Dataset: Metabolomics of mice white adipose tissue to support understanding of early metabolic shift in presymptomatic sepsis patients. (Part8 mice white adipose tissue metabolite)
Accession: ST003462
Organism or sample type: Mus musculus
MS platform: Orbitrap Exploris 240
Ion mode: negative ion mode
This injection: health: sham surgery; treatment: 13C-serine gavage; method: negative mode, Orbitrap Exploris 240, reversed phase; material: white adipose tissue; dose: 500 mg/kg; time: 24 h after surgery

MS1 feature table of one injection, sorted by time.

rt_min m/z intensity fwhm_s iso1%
9.72 403.850 3.1e4 3 -
9.72 597.790 2.8e4 16 -
9.73 793.691 3.6e4 31 -
9.74 219.951 9.3e4 12 -
9.74 102.934 8.1e4 5 -
9.74 212.921 5.1e4 11 -
9.74 463.890 4.1e4 14 -
9.75 617.767 4.2e4 32 -
9.76 223.901 1.2e5 11 -
9.76 182.902 4.0e4 18 -
9.76 417.849 3.8e4 12 -
9.76 539.826 3.0e4 13 -
9.76 290.890 2.9e4 11 -
9.76 426.103 2.8e4 7 -
9.76 285.853 2.8e4 5 -
9.76 209.929 2.8e4 5 -
9.76 262.858 2.8e4 12 -
9.77 274.960 3.8e4 37 -
9.77 679.705 3.6e4 9 -
9.77 488.778 3.4e4 13 -
9.78 426.829 4.3e4 56 -
9.78 256.868 4.2e4 16 -
9.78 348.839 3.8e4 18 -
9.78 146.884 3.7e4 7 -
9.78 477.778 3.5e4 4 -
9.78 142.929 3.4e4 11 -
9.78 138.899 3.3e4 3 -
9.78 256.921 3.1e4 17 -
9.78 181.908 2.9e4 7 -
9.79 162.934 3.2e4 7 -
9.79 450.841 3.0e4 12 -
9.79 260.902 2.6e4 7 -
9.80 118.993 3.6e4 47 -
9.80 228.897 2.9e4 6 -
9.80 608.736 2.7e4 18 -
9.82 219.951 1.0e5 12 -
9.82 384.874 4.6e4 117 -
9.82 148.939 3.7e4 3 -
9.82 306.908 3.7e4 35 -
9.82 306.859 3.1e4 6 -
9.82 403.849 3.0e4 9 -
9.82 606.788 2.8e4 13 -
9.83 102.934 8.0e4 5 -
9.83 630.765 3.5e4 17 -
9.83 302.874 3.2e4 16 -
9.83 309.174 2.8e4 10 -
9.84 411.881 6.6e4 76 -
9.84 353.213 4.6e4 4 -
9.84 173.876 3.2e4 21 -
9.85 201.867 5.0e4 15 -
9.85 209.919 4.2e4 7 -
9.85 357.922 4.1e4 9 -
9.85 285.853 3.7e4 13 -
9.85 187.873 3.7e4 19 -
9.85 305.870 3.4e4 26 -
9.85 519.778 2.9e4 7 -
9.85 687.756 2.8e4 3 -
9.85 167.924 2.6e4 11 -
9.86 343.893 3.6e4 32 -
9.86 518.831 3.4e4 12 -
9.86 598.779 3.4e4 5 -
9.86 89.005 3.1e4 7 -
9.86 259.919 2.8e4 9 -
9.87 339.807 6.5e4 150 -
9.87 766.695 3.6e4 12 -
9.87 507.875 3.5e4 18 -
9.87 344.864 3.2e4 18 -
9.88 102.933 8.3e4 3 -
9.88 191.946 3.1e4 18 -
9.88 337.876 2.8e4 8 -
9.89 372.900 3.4e4 26 -
9.89 130.984 3.2e4 17 -
9.89 481.792 2.8e4 5 -
9.89 488.808 2.6e4 5 -
9.90 610.810 5.6e4 97 -
9.90 522.776 3.3e4 7 -
9.90 455.787 2.9e4 7 -
9.90 159.887 2.8e4 5 -
9.90 744.784 2.7e4 6 -
9.91 417.849 4.0e4 6 -
9.91 275.880 3.5e4 5 -
9.91 426.103 3.1e4 4 -
9.91 822.726 3.0e4 8 -
9.91 860.678 2.8e4 18 -
9.93 312.837 5.3e4 4 -
9.93 174.951 4.5e4 76 -
9.93 511.820 3.9e4 6 -
9.93 143.914 3.1e4 4 -
9.94 446.832 3.0e4 5 -
9.95 602.766 3.0e4 7 -
9.95 330.827 3.0e4 6 -
9.95 119.033 2.8e4 7 -
9.96 394.817 3.4e4 9 -
9.96 320.834 3.1e4 5 -
9.96 466.796 3.1e4 5 -
9.96 422.183 2.8e4 3 -
9.97 102.934 8.1e4 10 -
9.97 398.887 3.8e4 48 -
9.98 608.737 3.4e4 4 -
9.98 218.952 3.3e4 16 -
9.98 519.778 3.0e4 7 -
9.98 550.800 3.0e4 5 -
9.98 221.842 2.8e4 11 -
9.99 619.016 3.9e4 3 -
9.99 244.884 3.4e4 3 -
9.99 464.880 3.3e4 5 -
9.99 128.871 3.1e4 8 -
9.99 483.792 3.0e4 5 -
9.99 348.839 2.9e4 11 -
9.99 251.915 2.9e4 10 -
9.99 305.910 2.8e4 12 -
9.99 256.868 2.8e4 7 -
10.00 141.868 3.2e4 7 -
10.01 223.901 1.3e5 15 -
10.01 222.950 1.0e5 93 -
10.01 284.878 5.1e4 22 -
10.01 171.947 4.6e4 89 -
10.01 184.890 4.3e4 46 -
10.01 83.931 4.1e4 5 -
10.01 120.908 3.2e4 6 -
10.01 189.889 3.2e4 3 -
10.01 292.883 3.1e4 9 -
10.03 518.832 5.6e4 5 -
10.03 452.923 4.1e4 16 -
10.03 104.929 3.9e4 4 -
10.03 463.891 3.6e4 14 -
10.03 538.826 3.0e4 15 -
10.03 181.908 2.8e4 12 -
10.04 424.178 4.9e4 5 -
10.04 475.175 4.4e4 3 -
10.04 204.897 3.4e4 4 -
10.04 209.929 2.9e4 8 -
10.04 408.843 2.8e4 5 -
10.04 621.106 2.8e4 7 -
10.04 507.876 2.7e4 9 -
10.05 485.131 8.4e4 4 -
10.05 390.098 6.0e4 4 -
10.05 380.069 4.8e4 3 -
10.05 206.855 4.5e4 88 -
10.05 553.118 4.2e4 6 -
10.05 209.919 4.1e4 5 -
10.05 293.178 3.8e4 12 -
10.05 114.949 3.7e4 5 -
10.05 477.779 3.2e4 9 -
10.06 219.950 9.3e4 11 -
10.06 341.076 8.6e4 4 -
10.06 370.041 6.6e4 3 -
10.06 318.070 5.5e4 3 -
10.06 669.750 4.1e4 45 -
10.06 357.922 3.8e4 7 -
10.06 494.816 3.2e4 4 -
10.07 557.813 2.7e4 7 -
10.08 260.902 3.8e4 10 -
10.08 100.905 3.5e4 12 -
10.08 488.808 2.9e4 7 -
10.09 278.890 5.2e4 144 -
10.09 156.895 4.4e4 22 -
10.09 321.872 3.8e4 14 -
10.09 276.896 3.5e4 24 -
10.10 308.864 4.7e4 21 -
10.10 124.891 4.6e4 57 -
10.10 654.806 4.3e4 62 -
10.11 200.859 1.2e5 3 -
10.11 312.837 6.2e4 3 -
10.11 496.790 4.8e4 59 -
10.11 385.163 3.9e4 8 -
10.11 576.862 3.6e4 23 -
10.11 146.884 3.4e4 31 -
10.11 414.851 3.4e4 46 -
10.11 136.892 3.3e4 6 -
10.11 199.894 3.0e4 13 -
10.11 538.801 2.6e4 5 -
10.12 358.841 5.4e4 112 -
10.12 556.720 4.8e4 112 -
10.12 289.895 4.8e4 125 -
10.12 224.909 4.6e4 83 -
10.12 162.934 4.5e4 16 -
10.12 660.824 4.4e4 20 -
10.12 426.104 3.7e4 7 -
10.12 488.779 3.7e4 9 -
10.12 333.864 3.4e4 5 -
10.12 339.186 3.0e4 4 -
10.12 611.717 2.9e4 3 -
10.12 690.694 2.9e4 5 -
10.12 347.841 2.6e4 7 -
10.13 257.919 5.6e4 33 -
10.13 515.823 5.4e4 80 -
10.13 191.932 5.4e4 4 -
10.13 236.920 3.9e4 28 -
10.13 766.696 3.4e4 12 -
10.13 679.705 3.2e4 8 -
10.13 402.851 3.1e4 5 -
10.13 860.680 3.0e4 11 -
10.13 94.917 2.9e4 8 -
10.13 477.778 2.7e4 6 -
10.15 327.906 4.1e4 38 -
10.15 305.870 3.5e4 6 -
10.15 493.819 3.2e4 7 -
10.15 481.793 2.8e4 8 -
10.15 527.808 2.7e4 8 -
